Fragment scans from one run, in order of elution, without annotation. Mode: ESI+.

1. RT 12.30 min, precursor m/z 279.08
83.086=25
84.082=21
86.097=31
93.057=15
116.071=19
149.024=29
164.046=144
180.041=80
197.091=21
205.073=23
208.035=256
233.067=999
261.062=167

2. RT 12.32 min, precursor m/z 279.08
70.066=56
79.894=17
83.086=37
84.081=29
86.097=20
115.014=17
149.024=66
164.046=137
180.040=147
205.072=26
208.035=281
233.067=999
254.835=18
261.062=209

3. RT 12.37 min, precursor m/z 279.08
70.066=40
83.086=37
84.082=31
86.097=36
129.102=27
149.024=129
164.046=141
174.211=26
180.041=103
197.094=25
208.035=202
233.067=999
261.063=183

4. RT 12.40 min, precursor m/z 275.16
56.051=16
69.071=15
70.066=284
74.061=714
84.081=19
86.097=999
95.024=14
98.061=12
116.071=324
126.055=26
132.102=839
144.066=248
252.023=24
257.152=14

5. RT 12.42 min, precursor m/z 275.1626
56.051=21
70.066=233
74.061=742
84.082=21
86.097=999
98.061=17
116.071=368
126.056=24
132.102=911
144.066=233
225.264=11
233.150=18
257.150=16

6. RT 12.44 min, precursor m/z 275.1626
69.071=12
70.066=175
74.061=683
86.097=999
98.061=15
116.071=306
126.055=52
132.102=813
144.066=189
208.850=11
211.144=20

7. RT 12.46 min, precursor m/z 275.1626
69.071=23
70.066=197
74.061=764
84.081=17
86.097=999
98.060=14
116.071=309
126.055=25
132.102=812
135.050=11
144.066=240
178.183=13
211.144=15
233.151=14

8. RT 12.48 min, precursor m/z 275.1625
56.051=17
64.930=12
70.066=191
74.061=695
86.097=999
98.061=16
116.071=345
126.055=56
132.102=886
144.066=229
211.146=16
252.026=17

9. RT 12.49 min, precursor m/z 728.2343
61.911=53
65.072=52
89.957=56
102.055=66
123.954=64
168.066=110
196.061=64
295.094=999
341.100=395
347.740=62
387.263=68

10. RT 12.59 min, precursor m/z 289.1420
69.071=18
84.082=15
86.097=999
101.024=59
112.040=31
116.071=15
130.051=55
132.102=537
140.035=76
143.118=175
157.062=76
158.045=111
189.124=18
225.124=105

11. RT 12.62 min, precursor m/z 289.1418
69.071=36
70.066=31
84.082=21
86.097=999
101.024=75
112.040=23
130.050=82
132.102=458
140.034=21
143.118=162
157.061=86
158.045=106
189.125=21
225.123=149

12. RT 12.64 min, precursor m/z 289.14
69.071=35
70.066=24
72.081=24
84.082=36
86.097=999
101.024=47
130.050=43
132.102=514
140.035=40
143.118=178
157.061=141
158.045=134
225.125=91
243.171=47

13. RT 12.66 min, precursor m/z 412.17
70.066=40
84.082=55
86.097=39
114.124=30
129.102=36
170.042=62
206.097=34
253.080=36
281.074=104
299.085=999
299.117=45
412.171=410

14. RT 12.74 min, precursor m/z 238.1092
81.872=10
116.158=9
136.076=10
138.092=17
148.076=39
154.086=18
164.071=11
174.092=10
180.066=132
192.102=182
220.097=72
220.169=68
238.108=999

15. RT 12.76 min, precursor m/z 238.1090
136.076=8
138.091=9
148.076=50
154.086=8
162.057=6
164.071=9
174.091=7
180.066=125
192.102=206
194.131=5
202.086=6
220.097=60
220.170=49
238.108=999

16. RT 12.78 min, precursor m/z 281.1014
51.942=18
72.059=23
72.878=21
116.070=27
120.066=46
120.081=112
136.062=999
158.117=24
162.041=648
200.070=38
218.082=39
246.077=26
281.101=41

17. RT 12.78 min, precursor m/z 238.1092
136.039=5
136.076=15
138.092=7
148.076=36
152.071=5
154.087=14
164.071=9
174.092=13
176.070=6
180.066=116
192.102=194
220.097=56
220.170=31
238.108=999

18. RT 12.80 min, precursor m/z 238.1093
136.076=15
148.076=44
154.086=19
164.071=17
174.092=7
180.066=130
192.102=218
202.085=6
220.097=59
220.170=16
238.108=999

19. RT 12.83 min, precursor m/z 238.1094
85.029=6
136.076=14
148.076=39
154.087=17
164.071=12
174.091=18
176.071=8
180.066=139
192.102=208
202.087=5
220.097=69
220.170=28
238.108=999

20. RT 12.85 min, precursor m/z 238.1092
136.076=6
138.091=8
148.076=43
154.086=22
164.071=8
174.092=8
176.070=10
180.066=124
192.102=207
202.087=9
220.097=61
220.170=35
238.108=999

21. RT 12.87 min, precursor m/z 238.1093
72.910=6
133.861=7
136.076=7
138.092=11
148.076=42
154.087=13
161.108=15
164.071=15
180.066=125
192.102=196
220.097=58
220.170=40
238.108=999

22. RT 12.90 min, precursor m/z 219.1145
72.045=28
91.055=12
120.081=999
128.059=21
146.097=92
148.075=12
172.953=31
174.092=81
190.962=20
191.118=142
219.113=222

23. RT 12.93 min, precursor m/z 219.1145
72.045=20
91.055=14
120.081=999
128.058=20
131.050=12
146.097=96
148.076=10
172.953=27
174.092=74
190.964=19
191.118=136
219.113=267

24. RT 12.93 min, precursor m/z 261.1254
70.066=26
73.973=19
84.082=21
86.097=40
110.097=22
114.055=29
120.081=514
152.987=19
160.113=21
187.124=279
188.107=43
215.118=999
243.113=338
261.124=194

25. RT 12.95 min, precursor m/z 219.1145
72.045=23
91.055=16
120.081=999
128.058=17
131.050=12
146.097=94
172.953=21
174.092=69
190.965=14
191.118=147
219.113=236

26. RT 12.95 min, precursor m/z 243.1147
70.066=61
72.082=11
86.097=20
91.055=41
100.077=20
116.071=183
130.066=10
152.058=12
160.112=187
170.096=98
187.123=999
215.118=742
215.139=22
243.113=117

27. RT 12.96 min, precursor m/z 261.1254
67.941=24
86.097=99
114.055=47
120.081=540
123.905=22
143.040=24
187.123=354
188.107=84
215.118=999
216.103=33
220.116=24
243.113=362
254.245=22
261.124=160

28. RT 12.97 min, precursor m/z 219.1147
72.045=22
91.055=19
120.081=999
128.058=21
131.049=13
144.044=10
146.097=94
148.076=12
172.953=19
174.092=70
190.964=13
191.118=151
219.113=244

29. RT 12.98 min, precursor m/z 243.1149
70.066=28
80.062=13
86.098=56
91.055=46
100.076=15
114.056=16
116.071=177
124.065=14
160.112=152
170.097=86
187.123=999
197.108=20
215.118=715
243.114=48

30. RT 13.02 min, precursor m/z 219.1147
72.045=19
91.055=13
120.081=999
128.058=21
144.046=13
146.097=94
172.953=46
174.092=66
190.964=27
191.118=137
219.113=254

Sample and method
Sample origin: Streptomyces coelicolor
Mass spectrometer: Diones UltiMate 3000
Preparation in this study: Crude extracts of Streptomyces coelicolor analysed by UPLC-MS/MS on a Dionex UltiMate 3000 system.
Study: Streptomyces data August 2019
Keywords: Streptomyces
Repository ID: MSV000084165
